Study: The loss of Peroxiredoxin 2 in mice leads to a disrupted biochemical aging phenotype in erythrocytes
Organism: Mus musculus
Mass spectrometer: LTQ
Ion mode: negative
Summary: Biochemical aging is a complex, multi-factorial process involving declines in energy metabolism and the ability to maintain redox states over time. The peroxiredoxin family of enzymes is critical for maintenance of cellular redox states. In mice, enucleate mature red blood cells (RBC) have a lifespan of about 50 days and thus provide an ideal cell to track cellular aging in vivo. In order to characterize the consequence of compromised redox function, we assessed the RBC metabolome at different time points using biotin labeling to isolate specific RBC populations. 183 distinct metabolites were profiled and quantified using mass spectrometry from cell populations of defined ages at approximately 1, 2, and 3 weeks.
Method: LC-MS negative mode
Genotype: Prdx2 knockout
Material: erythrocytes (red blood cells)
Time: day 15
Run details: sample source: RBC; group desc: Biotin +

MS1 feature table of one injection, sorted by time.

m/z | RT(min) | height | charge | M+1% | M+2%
246.9 | 1.09 | 1.8e3 | - | - | -
312.7 | 1.09 | 1.1e3 | - | - | -
338.1 | 1.10 | 3.2e3 | 1 | 37 | -
196.2 | 1.10 | 2.8e3 | - | - | -
211.1 | 1.10 | 2.7e3 | - | - | -
325.1 | 1.10 | 2.1e3 | - | - | -
250.3 | 1.10 | 1.4e3 | - | - | -
329.5 | 1.10 | 9.8e2 | - | - | -
196.9 | 1.11 | 1.2e4 | 1 | 17 | -
302.9 | 1.11 | 1.2e4 | 1 | 17 | 12
120.3 | 1.11 | 4.3e3 | - | - | -
235.0 | 1.11 | 2.6e3 | - | - | -
167.1 | 1.11 | 7.1e3 | - | - | -
212.2 | 1.11 | 5.0e3 | - | - | -
341.1 | 1.11 | 1.4e3 | - | - | -
630.9 | 1.11 | 1.3e3 | - | - | -
210.1 | 1.11 | 1.2e3 | - | - | -
236.9 | 1.11 | 1.0e3 | - | - | -
148.2 | 1.12 | 5.6e3 | - | - | -
662.9 | 1.12 | 3.1e3 | 1 | 20 | -
300.4 | 1.12 | 1.1e3 | - | - | -
286.8 | 1.12 | 9.3e2 | - | - | -
251.0 | 1.13 | 1.5e3 | - | - | -
273.1 | 1.13 | 1.0e3 | - | - | -
363.1 | 1.13 | 9.7e2 | - | - | -
271.2 | 1.14 | 1.4e3 | - | - | -
252.2 | 1.14 | 9.5e2 | - | - | -
423.0 | 1.15 | 2.7e3 | 1 | 37 | -
261.2 | 1.16 | 1.1e3 | - | - | -
244.7 | 1.17 | 2.6e3 | - | - | -
328.6 | 1.18 | 1.2e3 | - | - | -
381.1 | 1.19 | 1.3e3 | - | - | -
282.4 | 1.19 | 9.9e2 | - | - | -
350.7 | 1.20 | 9.4e2 | - | - | -
364.1 | 1.21 | 2.7e3 | - | - | -
244.2 | 1.21 | 1.7e3 | - | - | -
355.1 | 1.22 | 1.4e3 | - | - | -
245.1 | 1.22 | 1.3e3 | - | - | -
359.1 | 1.22 | 1.1e3 | 1 | 36 | -
251.9 | 1.23 | 1.8e3 | - | - | -
351.3 | 1.23 | 1.4e3 | 1 | 25 | -
623.7 | 1.23 | 1.3e3 | - | - | -
304.0 | 1.24 | 9.1e2 | - | - | -
244.8 | 1.27 | 1.9e3 | - | - | -
326.2 | 1.27 | 1.8e3 | - | - | -
245.8 | 1.27 | 1.4e3 | - | - | -
267.1 | 1.27 | 1.2e3 | - | - | -
533.0 | 1.28 | 1.5e3 | 1 | 19 | 18
566.1 | 1.28 | 1.4e3 | - | - | -
282.6 | 1.28 | 1.4e3 | - | - | -
396.5 | 1.29 | 1.1e3 | - | - | -
261.1 | 1.30 | 1.4e3 | - | - | -
360.0 | 1.30 | 1.1e3 | - | - | -
344.5 | 1.30 | 9.8e2 | - | - | -
274.2 | 1.32 | 5.4e3 | 1 | 26 | -
697.7 | 1.32 | 4.5e3 | - | - | -
540.1 | 1.32 | 4.4e3 | 1 | 24 | -
759.8 | 1.32 | 1.4e3 | - | - | -
692.2 | 1.33 | 2.6e3 | 1 | 32 | -
683.7 | 1.33 | 1.9e3 | 1 | 33 | -
510.2 | 1.33 | 9.1e2 | - | - | -
236.3 | 1.34 | 1.3e3 | - | - | -
682.1 | 1.34 | 1.5e3 | - | - | -
350.1 | 1.34 | 1.3e3 | - | - | -
363.3 | 1.35 | 1.1e3 | - | - | -
224.1 | 1.36 | 4.1e3 | - | - | -
286.4 | 1.36 | 9.5e2 | - | - | -
295.1 | 1.36 | 9.4e2 | - | - | -
328.6 | 1.37 | 1.3e3 | - | - | -
309.2 | 1.37 | 1.2e3 | - | - | -
222.9 | 1.38 | 4.8e3 | - | - | -
328.2 | 1.38 | 1.6e3 | - | - | -
466.0 | 1.38 | 1.4e3 | - | - | -
253.4 | 1.40 | 4.6e3 | - | - | -
194.1 | 1.40 | 4.2e3 | - | - | -
402.3 | 1.40 | 2.8e3 | 1 | 27 | -
249.2 | 1.40 | 1.5e3 | - | - | -
282.3 | 1.40 | 1.3e3 | - | - | -
332.1 | 1.40 | 1.3e3 | - | - | -
242.3 | 1.40 | 1.2e3 | - | - | -
254.3 | 1.40 | 8.2e3 | - | - | -
256.2 | 1.40 | 4.1e3 | - | - | -
216.9 | 1.40 | 3.5e3 | - | - | -
178.2 | 1.40 | 3.5e3 | - | - | -
266.5 | 1.40 | 3.3e3 | - | - | -
375.1 | 1.40 | 1.6e3 | - | - | -
445.1 | 1.40 | 9.6e2 | - | - | -
260.0 | 1.40 | 9.4e2 | - | - | -
130.2 | 1.41 | 5.4e3 | - | - | -
267.1 | 1.41 | 4.3e3 | 1 | 22 | -
233.1 | 1.41 | 2.6e3 | - | - | -
289.2 | 1.41 | 1.2e3 | - | - | -
670.1 | 1.41 | 9.7e2 | - | - | -
407.0 | 1.42 | 5.7e3 | 1 | 17 | 16
373.6 | 1.42 | 9.8e2 | - | - | -
459.2 | 1.43 | 1.1e3 | - | - | -
270.2 | 1.43 | 1.4e3 | - | - | -
246.9 | 1.43 | 1.3e3 | - | - | -
261.0 | 1.44 | 1.9e3 | - | - | -
207.1 | 1.45 | 4.0e3 | - | - | -
286.8 | 1.45 | 1.1e3 | - | - | -
377.0 | 1.46 | 8.0e3 | 1 | 25 | 10
188.1 | 1.46 | 2.5e3 | - | - | -
224.1 | 1.46 | 1.3e4 | 1 | 23 | -
308.2 | 1.46 | 1.2e3 | - | - | -
324.0 | 1.46 | 9.2e2 | - | - | -
285.4 | 1.47 | 1.0e3 | - | - | -
203.0 | 1.49 | 1.8e3 | - | - | -
328.8 | 1.49 | 1.1e3 | - | - | -
344.6 | 1.49 | 9.9e2 | - | - | -
255.3 | 1.52 | 1.3e4 | - | - | -
228.0 | 1.52 | 4.8e3 | - | - | -
302.2 | 1.53 | 3.4e3 | 1 | 28 | -
301.1 | 1.53 | 1.2e3 | - | - | -
378.2 | 1.53 | 2.0e3 | - | - | -
298.6 | 1.53 | 1.1e3 | - | - | -
363.1 | 1.54 | 6.1e3 | - | - | -
237.1 | 1.54 | 2.3e3 | - | - | -
242.2 | 1.54 | 1.7e3 | - | - | -
328.5 | 1.55 | 1.2e3 | - | - | -
355.1 | 1.56 | 1.1e3 | 1 | 37 | -
259.1 | 1.56 | 4.6e3 | 1 | 24 | -
808.1 | 1.56 | 1.1e3 | - | - | -
250.3 | 1.56 | 1.0e3 | - | - | -
206.1 | 1.57 | 9.9e2 | - | - | -
272.6 | 1.58 | 1.1e3 | - | - | -
236.7 | 1.59 | 1.2e3 | - | - | -
258.5 | 1.59 | 9.3e2 | - | - | -
266.5 | 1.59 | 9.3e2 | - | - | -
110.2 | 1.61 | 1.0e3 | - | - | -
372.9 | 1.62 | 9.9e2 | - | - | -
500.1 | 1.63 | 1.3e3 | - | - | -
420.2 | 1.64 | 1.4e3 | 1 | 30 | -
257.2 | 1.64 | 1.1e3 | - | - | -
244.3 | 1.66 | 2.0e3 | - | - | -
356.1 | 1.66 | 2.0e3 | 1 | 32 | -
358.0 | 1.66 | 1.3e3 | - | - | -
329.6 | 1.66 | 1.0e3 | - | - | -
278.2 | 1.66 | 9.4e2 | - | - | -
236.2 | 1.66 | 2.5e3 | - | - | -
226.2 | 1.66 | 1.1e3 | - | - | -
190.2 | 1.67 | 3.1e3 | - | - | -
662.0 | 1.67 | 2.2e3 | 1 | 46 | 25
398.2 | 1.68 | 3.2e3 | 1 | 32 | -
228.1 | 1.68 | 2.6e3 | - | - | -
365.3 | 1.68 | 9.2e2 | - | - | -
274.8 | 1.69 | 1.1e3 | - | - | -
251.1 | 1.69 | 2.9e3 | - | - | -
328.2 | 1.69 | 1.3e3 | - | - | -
252.2 | 1.69 | 1.1e3 | - | - | -
260.9 | 1.69 | 9.4e2 | - | - | -
167.1 | 1.72 | 3.1e3 | - | - | -
443.0 | 1.72 | 2.5e3 | 1 | 33 | -
383.0 | 1.72 | 2.1e3 | - | - | -
257.2 | 1.72 | 1.2e3 | - | - | -
246.6 | 1.73 | 1.7e3 | - | - | -
759.3 | 1.73 | 1.2e3 | - | - | -
307.9 | 1.73 | 1.0e3 | - | - | -
390.2 | 1.73 | 1.0e3 | - | - | -
662.1 | 1.74 | 2.2e3 | - | - | -
350.6 | 1.74 | 1.0e3 | - | - | -
312.5 | 1.74 | 9.5e2 | - | - | -
256.2 | 1.75 | 3.8e3 | - | - | -
420.9 | 1.75 | 1.3e3 | - | - | -
265.1 | 1.76 | 1.0e3 | - | - | -
397.2 | 1.76 | 1.8e3 | - | - | -
311.3 | 1.76 | 9.8e2 | - | - | -
282.5 | 1.77 | 1.4e3 | - | - | -
334.7 | 1.77 | 9.7e2 | - | - | -
373.3 | 1.79 | 1.0e3 | - | - | -
222.1 | 1.79 | 1.0e3 | - | - | -
390.1 | 1.79 | 1.1e3 | 1 | 40 | -
216.2 | 1.79 | 1.0e3 | - | - | -
434.2 | 1.81 | 2.5e3 | - | - | -
330.5 | 1.82 | 1.3e3 | - | - | -
498.0 | 1.82 | 1.0e3 | - | - | -
329.4 | 1.82 | 9.7e2 | - | - | -
311.2 | 1.83 | 9.4e2 | - | - | -
328.6 | 1.84 | 1.1e3 | - | - | -
193.1 | 1.85 | 5.6e3 | - | - | -
341.1 | 1.85 | 1.8e3 | - | - | -
430.0 | 1.85 | 1.2e3 | - | - | -
259.0 | 1.85 | 9.7e2 | - | - | -
250.3 | 1.86 | 1.3e3 | - | - | -
570.2 | 1.86 | 1.6e3 | - | - | -
266.6 | 1.86 | 1.0e3 | - | - | -
279.3 | 1.87 | 1.2e3 | - | - | -
272.1 | 1.88 | 1.5e3 | - | - | -
435.1 | 1.88 | 1.5e3 | - | - | -
276.0 | 1.88 | 1.2e3 | - | - | -
285.4 | 1.88 | 9.1e2 | - | - | -
218.0 | 1.89 | 1.2e4 | - | - | -
345.0 | 1.89 | 1.2e4 | 1 | 26 | 8
217.1 | 1.89 | 2.9e3 | - | - | -
239.1 | 1.89 | 2.3e3 | - | - | -
367.3 | 1.89 | 5.2e3 | 1 | 19 | -
232.2 | 1.89 | 3.6e3 | - | - | -
233.0 | 1.89 | 3.5e3 | - | - | -
170.2 | 1.89 | 3.2e3 | - | - | -
344.2 | 1.89 | 3.1e3 | - | - | -
